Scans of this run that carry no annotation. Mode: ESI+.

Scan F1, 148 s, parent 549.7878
[110.0703 | 20% / 159.0903 | 8% / 165.0789 | 2% / 175.1186 | 10% / 195.0885 | 4% / 199.1465 | 2% / 271.1815 | 5% / 288.1369 | 4% / 296.1532 | 9% / 297.1516 | 3% / 299.0987 | 2% / 306.1269 | 3% / 307.1209 | 4% / 324.1457 | 15% / 472.2953 | 3% / 514.5056 | 2% / 540.7854 | 2% / 549.7880 | 100%]

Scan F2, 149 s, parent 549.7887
[110.0692 | 15% / 158.0933 | 4% / 169.0781 | 4% / 216.1038 | 3% / 224.0987 | 2% / 228.0975 | 3% / 272.1591 | 2% / 296.1517 | 5% / 315.0000 | 3% / 324.1454 | 16% / 351.4245 | 3% / 359.1977 | 3% / 360.9974 | 2% / 481.2639 | 2% / 501.0026 | 2% / 515.2294 | 3% / 522.2115 | 2% / 549.7874 | 100%]

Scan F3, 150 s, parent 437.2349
[120.0791 | 5% / 141.0672 | 13% / 162.0538 | 7% / 210.1142 | 6% / 219.0746 | 6% / 222.1658 | 6% / 235.1772 | 9% / 243.0865 | 8% / 263.1483 | 5% / 284.1106 | 6% / 345.0009 | 8% / 346.9030 | 6% / 351.0634 | 6% / 363.0151 | 6% / 364.6821 | 5% / 373.0106 | 5% / 394.2596 | 8% / 437.2325 | 100%]

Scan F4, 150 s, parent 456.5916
[130.0610 | 45% / 159.0905 | 100% / 195.1537 | 34% / 250.9866 | 43% / 270.9505 | 38% / 272.2004 | 48% / 276.9451 | 35% / 285.0432 | 34% / 297.1719 | 48% / 343.0202 | 38% / 354.9887 | 42% / 361.6875 | 66% / 392.9183 | 38% / 408.0940 | 37% / 414.1526 | 44% / 414.3383 | 35% / 424.2803 | 37% / 441.2253 | 52%]

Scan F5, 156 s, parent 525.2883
[120.0639 | 6% / 151.1182 | 5% / 194.0536 | 7% / 201.1244 | 7% / 272.0127 | 5% / 272.1489 | 5% / 332.9500 | 7% / 340.8814 | 5% / 355.9702 | 6% / 378.9348 | 5% / 400.0866 | 6% / 428.8272 | 5% / 439.2688 | 6% / 465.0646 | 5% / 487.2351 | 7% / 488.1740 | 5% / 523.3182 | 9% / 525.2852 | 100%]

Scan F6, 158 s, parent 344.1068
[123.0658 | 6% / 138.0910 | 9% / 196.0426 | 6% / 223.0859 | 7% / 227.1298 | 8% / 253.1057 | 12% / 254.0707 | 6% / 272.1071 | 8% / 273.1229 | 7% / 281.9638 | 8% / 294.1338 | 5% / 296.0474 | 6% / 296.0999 | 5% / 304.0209 | 5% / 309.2227 | 7% / 311.1197 | 5% / 312.0572 | 7% / 344.1041 | 100%]

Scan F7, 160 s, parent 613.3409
[250.9242 | 9% / 292.0651 | 8% / 297.0188 | 10% / 366.9446 | 8% / 386.8971 | 6% / 396.9452 | 6% / 402.8340 | 6% / 430.1508 | 8% / 486.7800 | 11% / 489.8955 | 7% / 507.1106 | 7% / 530.6689 | 8% / 547.8940 | 7% / 553.9362 | 8% / 567.6695 | 6% / 578.1931 | 7% / 594.9366 | 8% / 613.3381 | 100%]

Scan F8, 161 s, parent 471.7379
[86.0947 | 100% / 130.0677 | 8% / 132.1018 | 54% / 133.1058 | 8% / 134.0346 | 9% / 159.0924 | 13% / 189.0081 | 8% / 195.0893 | 9% / 201.1200 | 15% / 296.1454 | 21% / 297.1470 | 8% / 324.1572 | 12% / 350.1504 | 16% / 374.3170 | 8% / 397.1545 | 12% / 436.1783 | 8% / 453.1911 | 8% / 454.3402 | 9%]

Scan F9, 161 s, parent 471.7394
[86.0942 | 100% / 123.0784 | 25% / 132.1044 | 82% / 245.1891 | 32% / 257.0951 | 27% / 281.0343 | 22% / 285.0211 | 24% / 302.9344 | 21% / 314.2152 | 30% / 324.1449 | 78% / 341.1580 | 34% / 397.1932 | 31% / 429.1492 | 21% / 431.0298 | 26% / 443.1492 | 30% / 453.3388 | 25% / 454.3406 | 22% / 467.2174 | 29%]

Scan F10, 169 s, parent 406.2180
[80.9478 | 6% / 139.0438 | 6% / 161.0144 | 6% / 246.9437 | 5% / 303.0273 | 6% / 303.1606 | 5% / 310.9235 | 8% / 315.1653 | 5% / 318.9399 | 7% / 340.2258 | 9% / 353.0876 | 5% / 355.1729 | 10% / 372.1869 | 5% / 400.2002 | 6% / 403.1455 | 7% / 403.7161 | 13% / 404.2920 | 8% / 406.2142 | 100%]

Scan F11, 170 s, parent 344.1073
[180.0401 | 9% / 196.1057 | 7% / 197.8466 | 13% / 198.0569 | 30% / 212.9478 | 8% / 218.0819 | 7% / 220.0553 | 5% / 221.9867 | 10% / 262.0926 | 10% / 281.0802 | 7% / 284.9940 | 8% / 296.1041 | 7% / 297.1119 | 6% / 311.1255 | 9% / 324.0660 | 7% / 328.0709 | 5% / 342.0963 | 5% / 344.1068 | 100%]

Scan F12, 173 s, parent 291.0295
[80.9472 | 5% / 107.0825 | 5% / 132.0667 | 14% / 134.0459 | 6% / 160.0363 | 5% / 160.0618 | 19% / 185.1254 | 6% / 185.8707 | 5% / 229.9955 | 6% / 233.0083 | 5% / 246.9924 | 5% / 249.0930 | 14% / 251.0550 | 8% / 253.0194 | 8% / 265.0821 | 6% / 273.0224 | 6% / 287.0661 | 7% / 291.0290 | 100%]

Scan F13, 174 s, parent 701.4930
[203.0815 | 6% / 236.1270 | 4% / 321.0592 | 5% / 344.1993 | 7% / 352.1067 | 4% / 371.0862 | 5% / 416.9326 | 4% / 445.0607 | 5% / 458.8359 | 7% / 469.2033 | 5% / 540.8685 | 4% / 566.9694 | 7% / 579.4139 | 5% / 626.5184 | 4% / 644.0087 | 100% / 645.0060 | 13% / 701.4942 | 68%]

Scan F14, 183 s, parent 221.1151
[191.0787 | 11% / 199.0909 | 10% / 205.1248 | 5% / 221.1153 | 100%]

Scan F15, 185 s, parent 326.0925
[156.1142 | 46% / 178.8915 | 63% / 229.1063 | 83% / 241.0724 | 50% / 244.0288 | 48% / 255.1102 | 52% / 257.0886 | 63% / 263.0953 | 52% / 264.0530 | 56% / 273.1766 | 52% / 283.0385 | 63% / 285.0550 | 61% / 285.0753 | 67% / 286.0496 | 54% / 291.0623 | 54% / 291.1123 | 100% / 312.3704 | 76% / 324.1799 | 56%]

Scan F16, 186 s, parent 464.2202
[80.9442 | 6% / 199.1404 | 7% / 271.0590 | 7% / 288.1585 | 12% / 297.1264 | 55% / 298.1504 | 6% / 318.0567 | 10% / 321.1247 | 7% / 324.1134 | 8% / 324.1508 | 6% / 332.1847 | 13% / 351.2329 | 9% / 404.1964 | 10% / 407.1639 | 8% / 427.0557 | 8% / 439.0627 | 7% / 461.2661 | 6% / 464.2209 | 100%]

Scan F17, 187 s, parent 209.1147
[80.9463 | 5% / 95.0861 | 6% / 150.8905 | 5% / 150.9306 | 3% / 162.0762 | 10% / 209.1138 | 100%]

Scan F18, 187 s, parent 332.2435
[85.0241 | 10% / 103.0361 | 8% / 137.0078 | 8% / 146.0485 | 15% / 146.0678 | 9% / 174.0932 | 6% / 185.9490 | 5% / 190.0855 | 10% / 205.0643 | 6% / 209.0859 | 8% / 237.0777 | 11% / 255.1514 | 6% / 274.2503 | 9% / 287.9337 | 5% / 293.0908 | 8% / 300.1439 | 7% / 315.1073 | 7% / 332.2416 | 100%]

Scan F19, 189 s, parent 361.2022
[115.9794 | 9% / 145.1036 | 9% / 149.0206 | 16% / 163.0501 | 9% / 165.0129 | 9% / 203.1019 | 9% / 228.1476 | 11% / 256.1602 | 11% / 260.1807 | 11% / 283.1656 | 18% / 298.1549 | 10% / 301.1765 | 19% / 309.1843 | 22% / 317.9925 | 13% / 319.0856 | 14% / 353.9273 | 9% / 359.2102 | 9% / 361.2032 | 100%]

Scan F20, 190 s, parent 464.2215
[133.0842 | 7% / 201.0040 | 9% / 209.0925 | 7% / 231.1062 | 9% / 251.1795 | 9% / 276.1248 | 7% / 297.1190 | 13% / 298.1214 | 8% / 338.8583 | 8% / 380.9782 | 9% / 405.1969 | 9% / 421.0149 | 7% / 448.2125 | 8% / 450.1946 | 8% / 453.7016 | 9% / 461.1882 | 7% / 462.3318 | 8% / 464.2184 | 100%]

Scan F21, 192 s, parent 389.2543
[149.0676 | 7% / 161.1329 | 13% / 171.0667 | 8% / 232.9321 | 10% / 254.1082 | 10% / 269.9623 | 7% / 280.0186 | 11% / 286.9716 | 9% / 289.9843 | 6% / 298.9933 | 10% / 340.9035 | 11% / 345.9878 | 8% / 346.2458 | 6% / 351.1404 | 8% / 367.1859 | 7% / 375.9786 | 5% / 389.2507 | 100%]

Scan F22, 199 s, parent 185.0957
[75.0239 | 14% / 79.0220 | 5% / 107.0522 | 9% / 127.0929 | 7% / 145.1039 | 27% / 163.0038 | 6% / 163.1148 | 100% / 164.1177 | 11% / 172.0436 | 4% / 181.1242 | 29% / 185.0934 | 10%]

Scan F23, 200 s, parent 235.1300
[121.0977 | 5% / 155.1035 | 6% / 170.0280 | 7% / 170.9611 | 8% / 235.1313 | 100%]

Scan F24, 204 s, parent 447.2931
[142.1582 | 7% / 251.1247 | 5% / 253.1968 | 7% / 265.1943 | 5% / 271.0807 | 6% / 281.0900 | 7% / 297.0542 | 10% / 309.1493 | 6% / 326.9255 | 7% / 345.1826 | 8% / 370.1838 | 8% / 381.1591 | 6% / 394.0595 | 7% / 403.1298 | 5% / 407.1180 | 9% / 409.1540 | 7% / 445.1711 | 5% / 447.2919 | 100%]

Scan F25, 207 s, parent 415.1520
[142.9375 | 100% / 158.0854 | 13% / 189.1629 | 10% / 197.0990 | 9% / 222.0968 | 9% / 223.1088 | 11% / 242.1168 | 10% / 255.0488 | 14% / 255.2151 | 12% / 293.1958 | 14% / 296.2014 | 8% / 311.0928 | 9% / 337.1896 | 11% / 339.2758 | 9% / 341.2895 | 14% / 355.1913 | 9% / 357.0294 | 11% / 415.1516 | 25%]

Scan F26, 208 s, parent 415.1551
[82.9415 | 9% / 85.1040 | 10% / 142.9388 | 100% / 201.1638 | 13% / 215.1815 | 14% / 221.0767 | 10% / 232.1255 | 10% / 238.1483 | 9% / 259.2100 | 9% / 272.1053 | 11% / 289.2653 | 9% / 299.0474 | 10% / 328.1470 | 10% / 336.1748 | 9% / 340.0858 | 10% / 395.0179 | 9% / 413.3119 | 9% / 415.1562 | 26%]

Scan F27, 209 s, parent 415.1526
[100.9493 | 9% / 142.9378 | 100% / 175.1507 | 7% / 183.0841 | 7% / 209.1118 | 8% / 218.1968 | 7% / 253.1581 | 7% / 264.0289 | 9% / 292.9624 | 7% / 309.1270 | 8% / 313.1983 | 8% / 319.9635 | 10% / 331.1080 | 10% / 371.0934 | 7% / 374.9592 | 9% / 375.2866 | 10% / 394.9609 | 7% / 399.1387 | 12%]

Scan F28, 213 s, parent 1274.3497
[129.1010 | 9% / 170.0612 | 8% / 230.1133 | 9% / 301.1957 | 6% / 358.1767 | 18% / 359.1705 | 14% / 487.2295 | 8% / 674.3828 | 7% / 761.4128 | 14% / 1082.6121 | 9% / 1183.2195 | 7% / 1213.8575 | 8% / 1223.0277 | 7% / 1236.6110 | 10% / 1245.3582 | 10% / 1265.1981 | 8% / 1268.7377 | 6% / 1274.3495 | 100%]

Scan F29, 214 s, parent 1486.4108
[231.1239 | 34% / 586.9499 | 29% / 903.4810 | 41% / 991.4496 | 31% / 1250.5740 | 47% / 1387.2479 | 48% / 1395.6881 | 44% / 1402.0559 | 36% / 1419.2422 | 35% / 1438.5192 | 54% / 1467.0383 | 38% / 1467.2728 | 41% / 1468.0548 | 40% / 1477.1395 | 56% / 1478.5751 | 32% / 1483.0671 | 30% / 1483.6902 | 36% / 1486.4205 | 100%]

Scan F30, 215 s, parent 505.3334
[123.1133 | 8% / 145.1015 | 9% / 164.0850 | 8% / 248.9486 | 15% / 265.1158 | 9% / 279.1894 | 10% / 312.8369 | 8% / 333.2445 | 14% / 348.0952 | 9% / 409.1685 | 9% / 415.3074 | 8% / 443.0727 | 8% / 447.0534 | 8% / 447.7917 | 14% / 465.1949 | 9% / 467.1861 | 9% / 503.0792 | 12% / 505.3362 | 100%]

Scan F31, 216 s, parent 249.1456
[115.1101 | 9% / 124.0840 | 8% / 165.1322 | 4% / 175.0159 | 7% / 190.8509 | 9% / 226.0437 | 7% / 228.8079 | 7% / 233.8966 | 5% / 249.1488 | 100%]

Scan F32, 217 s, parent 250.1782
[161.0976 | 5% / 167.0201 | 7% / 229.0083 | 4% / 234.0854 | 5% / 250.1766 | 100%]

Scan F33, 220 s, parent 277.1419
[105.0678 | 7% / 194.8585 | 4% / 227.0227 | 5% / 232.9994 | 4% / 236.9732 | 6% / 243.0534 | 4% / 275.2294 | 6% / 275.2817 | 37% / 277.1430 | 100%]

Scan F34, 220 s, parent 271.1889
[135.0071 | 10% / 195.1428 | 8% / 216.1845 | 8% / 225.1849 | 14% / 226.1868 | 8% / 234.1512 | 6% / 242.2478 | 9% / 252.2030 | 4% / 254.1790 | 6% / 271.1887 | 100%]

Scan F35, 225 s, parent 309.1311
[175.0302 | 5% / 239.9592 | 10% / 255.1801 | 7% / 274.0894 | 5% / 276.1538 | 6% / 278.9324 | 4% / 284.9306 | 6% / 290.1465 | 6% / 307.1466 | 6% / 307.1893 | 26% / 309.1318 | 100%]

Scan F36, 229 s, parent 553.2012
[83.0191 | 7% / 231.1612 | 8% / 241.1911 | 7% / 347.1670 | 8% / 353.1858 | 8% / 377.1720 | 58% / 377.3026 | 8% / 378.1885 | 10% / 381.2491 | 16% / 381.2796 | 13% / 431.1481 | 8% / 442.9428 | 8% / 456.9726 | 10% / 466.1381 | 12% / 490.0163 | 9% / 513.0215 | 8% / 533.2212 | 9% / 553.1993 | 100%]

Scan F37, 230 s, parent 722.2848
[123.1219 | 4% / 287.1382 | 11% / 288.1373 | 5% / 297.1234 | 6% / 299.0891 | 4% / 299.1380 | 100% / 300.1454 | 29% / 406.1265 | 4% / 418.1451 | 53% / 419.1496 | 18% / 420.1539 | 5% / 436.1596 | 15% / 513.8962 | 4% / 574.0347 | 5% / 704.2798 | 29% / 705.2766 | 12%]

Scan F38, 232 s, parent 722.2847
[237.1040 | 10% / 269.1283 | 9% / 283.1085 | 8% / 299.1374 | 100% / 337.0222 | 9% / 367.3228 | 10% / 406.1564 | 9% / 418.1499 | 48% / 419.1479 | 13% / 436.1537 | 15% / 462.9659 | 9% / 492.3330 | 9% / 558.4944 | 10% / 634.7916 | 9% / 685.1827 | 9% / 704.2689 | 20% / 705.2825 | 13% / 706.2763 | 23%]

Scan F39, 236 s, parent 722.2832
[175.0378 | 9% / 222.9784 | 7% / 287.1284 | 8% / 299.1375 | 57% / 300.1460 | 28% / 315.1290 | 8% / 327.1251 | 12% / 347.1413 | 7% / 380.9524 | 7% / 436.1512 | 100% / 437.1562 | 25% / 513.0089 | 7% / 517.3235 | 13% / 647.4024 | 9% / 683.2913 | 8% / 689.3004 | 8% / 695.8096 | 9% / 719.0078 | 9%]

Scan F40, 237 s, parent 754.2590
[135.0003 | 10% / 184.9847 | 8% / 286.1281 | 12% / 299.1412 | 100% / 300.1545 | 17% / 318.1006 | 9% / 331.0997 | 7% / 377.1909 | 6% / 381.2137 | 8% / 404.1106 | 8% / 450.1170 | 41% / 468.1307 | 10% / 469.1457 | 10% / 584.2720 | 90% / 585.2662 | 41% / 736.2665 | 8% / 739.2632 | 6% / 754.2593 | 9%]

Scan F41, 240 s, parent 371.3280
[120.9748 | 6% / 121.1016 | 6% / 122.0537 | 4% / 249.1144 | 9% / 268.2638 | 100% / 269.2655 | 15% / 284.8908 | 4% / 288.9772 | 4% / 301.1381 | 7% / 341.1242 | 5% / 351.2759 | 6% / 371.3316 | 33%]

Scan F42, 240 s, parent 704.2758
[125.1284 | 16% / 232.8947 | 9% / 235.1613 | 9% / 299.1432 | 24% / 300.1454 | 10% / 418.1492 | 16% / 420.1470 | 16% / 424.2123 | 10% / 490.7271 | 11% / 508.8505 | 16% / 540.9569 | 10% / 601.2380 | 10% / 604.7440 | 16% / 619.7626 | 10% / 620.8837 | 10% / 643.9268 | 13% / 644.0097 | 100% / 694.8085 | 11%]

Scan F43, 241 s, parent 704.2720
[80.9490 | 9% / 135.0063 | 8% / 299.1400 | 29% / 386.1096 | 10% / 394.6661 | 8% / 418.1449 | 9% / 419.1468 | 17% / 433.0718 | 7% / 437.2006 | 19% / 438.1986 | 7% / 467.1638 | 7% / 601.8065 | 8% / 613.0758 | 7% / 644.0073 | 100% / 645.0069 | 7% / 665.1016 | 8% / 702.2518 | 7% / 704.2785 | 16%]

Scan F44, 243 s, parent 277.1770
[80.9465 | 7% / 109.1008 | 7% / 110.1042 | 8% / 125.0983 | 8% / 155.0771 | 10% / 175.9622 | 15% / 189.0461 | 7% / 196.0743 | 7% / 215.1787 | 5% / 277.1766 | 100%]

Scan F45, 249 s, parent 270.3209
[81.0654 | 21% / 162.1293 | 17% / 184.2027 | 30% / 186.2229 | 100% / 187.2274 | 20% / 206.1915 | 15% / 248.1325 | 15%]

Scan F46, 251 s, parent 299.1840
[80.9453 | 11% / 97.0618 | 7% / 120.9398 | 7% / 121.0246 | 7% / 171.1158 | 5% / 195.1404 | 5% / 212.2133 | 10% / 239.2357 | 6% / 246.9632 | 6% / 254.1800 | 6% / 259.0652 | 5% / 295.8274 | 8% / 299.1855 | 100%]

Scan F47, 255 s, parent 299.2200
[141.1268 | 6% / 169.0774 | 5% / 178.9800 | 4% / 194.9503 | 4% / 208.0385 | 4% / 217.2010 | 8% / 217.8944 | 5% / 218.9540 | 5% / 235.2216 | 5% / 245.1876 | 10% / 247.2003 | 4% / 256.2193 | 5% / 263.1953 | 13% / 281.0455 | 6% / 281.2168 | 4% / 283.0289 | 4% / 285.1911 | 4% / 299.2196 | 100%]

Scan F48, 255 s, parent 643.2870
[95.0845 | 6% / 96.9650 | 6% / 137.1304 | 6% / 166.0924 | 9% / 265.0024 | 11% / 266.9372 | 6% / 268.0588 | 9% / 305.0067 | 10% / 339.2868 | 13% / 361.2718 | 7% / 362.2826 | 9% / 421.7495 | 6% / 431.6871 | 9% / 461.2008 | 8% / 463.2213 | 31% / 464.2228 | 15% / 500.1762 | 6% / 643.2864 | 100%]

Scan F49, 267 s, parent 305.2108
[91.0510 | 5% / 139.9933 | 5% / 167.9952 | 10% / 193.0867 | 9% / 212.2404 | 8% / 214.0926 | 9% / 225.0184 | 6% / 270.8860 | 5% / 303.3077 | 5% / 305.2096 | 100%]

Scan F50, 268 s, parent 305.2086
[183.1395 | 4% / 212.2387 | 5% / 220.1439 | 5% / 244.9485 | 4% / 259.1210 | 5% / 285.1497 | 6% / 293.1561 | 6% / 298.1453 | 5% / 305.2110 | 100%]

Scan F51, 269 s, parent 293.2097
[90.9759 | 7% / 149.0216 | 3% / 158.9657 | 9% / 160.0627 | 6% / 175.0371 | 5% / 194.8651 | 6% / 237.1222 | 14% / 241.1661 | 4% / 255.2277 | 4% / 261.1323 | 5% / 293.2111 | 100%]

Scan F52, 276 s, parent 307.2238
[83.0456 | 11% / 83.0829 | 9% / 132.9877 | 6% / 149.1295 | 11% / 157.0785 | 7% / 167.1367 | 11% / 186.9670 | 8% / 207.1046 | 9% / 213.2331 | 10% / 291.2394 | 13% / 305.2087 | 9% / 307.2242 | 100%]

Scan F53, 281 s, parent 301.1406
[109.1007 | 100% / 125.1349 | 83% / 135.1176 | 57% / 157.0949 | 68% / 162.9103 | 57% / 189.1260 | 64% / 195.1751 | 74% / 203.9189 | 62% / 239.1171 | 64% / 256.0999 | 53% / 267.8998 | 43% / 279.0502 | 68%]

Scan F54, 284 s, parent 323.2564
[97.1043 | 10% / 114.9525 | 7% / 115.1177 | 9% / 126.0941 | 14% / 137.1308 | 9% / 163.1465 | 7% / 208.9288 | 11% / 237.1703 | 12% / 247.2426 | 7% / 265.2518 | 13% / 270.7517 | 6% / 271.2500 | 10% / 283.2594 | 15% / 299.3547 | 6% / 302.8818 | 8% / 303.2637 | 6% / 319.2241 | 6% / 323.2562 | 100%]

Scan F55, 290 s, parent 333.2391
[128.0971 | 3% / 166.0005 | 9% / 172.9866 | 10% / 174.0397 | 8% / 175.1577 | 6% / 227.1032 | 6% / 240.2693 | 8% / 267.9782 | 6% / 272.8801 | 7% / 333.2413 | 100%]

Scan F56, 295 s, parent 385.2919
[169.0818 | 8% / 222.9091 | 7% / 245.0555 | 9% / 263.1291 | 6% / 289.2474 | 5% / 308.9515 | 8% / 324.2644 | 9% / 330.2566 | 10% / 330.9631 | 9% / 361.1125 | 6% / 383.2750 | 9% / 383.3396 | 11% / 385.2946 | 100%]

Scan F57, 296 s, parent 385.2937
[128.9579 | 7% / 129.0522 | 10% / 137.1327 | 6% / 171.1097 | 10% / 196.1382 | 9% / 220.0316 | 9% / 221.1100 | 9% / 254.1522 | 11% / 327.1568 | 11% / 328.2060 | 7% / 339.2127 | 8% / 352.3724 | 6% / 361.0418 | 7% / 383.1822 | 8% / 383.3295 | 9% / 385.2963 | 100%]

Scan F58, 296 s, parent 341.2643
[115.9651 | 11% / 137.0598 | 10% / 192.9741 | 10% / 216.1511 | 10% / 298.2639 | 5% / 321.2819 | 22% / 341.2649 | 100%]

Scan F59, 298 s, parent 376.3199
[80.9447 | 9% / 178.0162 | 7% / 180.0284 | 8% / 189.1159 | 8% / 195.1387 | 6% / 212.1427 | 10% / 245.1572 | 14% / 257.2125 | 6% / 266.0453 | 8% / 280.1882 | 10% / 305.2461 | 9% / 306.8800 | 5% / 343.2191 | 10% / 365.2101 | 10% / 376.3195 | 100%]

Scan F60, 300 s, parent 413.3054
[118.0848 | 16% / 123.1111 | 8% / 125.0983 | 10% / 134.0905 | 11% / 157.0435 | 13% / 161.0956 | 8% / 168.0777 | 12% / 184.8774 | 12% / 189.1239 | 8% / 190.9016 | 11% / 209.9534 | 12% / 236.1414 | 9% / 277.2237 | 15% / 343.2304 | 10% / 368.2969 | 9% / 397.2991 | 11% / 411.3053 | 11% / 413.2993 | 100%]

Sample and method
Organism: Homo sapiens
Instrument: maXis
Study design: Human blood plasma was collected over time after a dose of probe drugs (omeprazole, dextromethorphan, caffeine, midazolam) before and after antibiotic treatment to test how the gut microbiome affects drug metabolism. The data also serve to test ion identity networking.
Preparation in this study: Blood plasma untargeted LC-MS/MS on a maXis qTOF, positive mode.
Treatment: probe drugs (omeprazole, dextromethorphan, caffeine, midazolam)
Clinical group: before antibiotics
Material: blood plasma
Time: 060 min after dosing
Method: LC-MS/MS positive mode maXis
Project: INN - Drug Metabolism Blood
Accession: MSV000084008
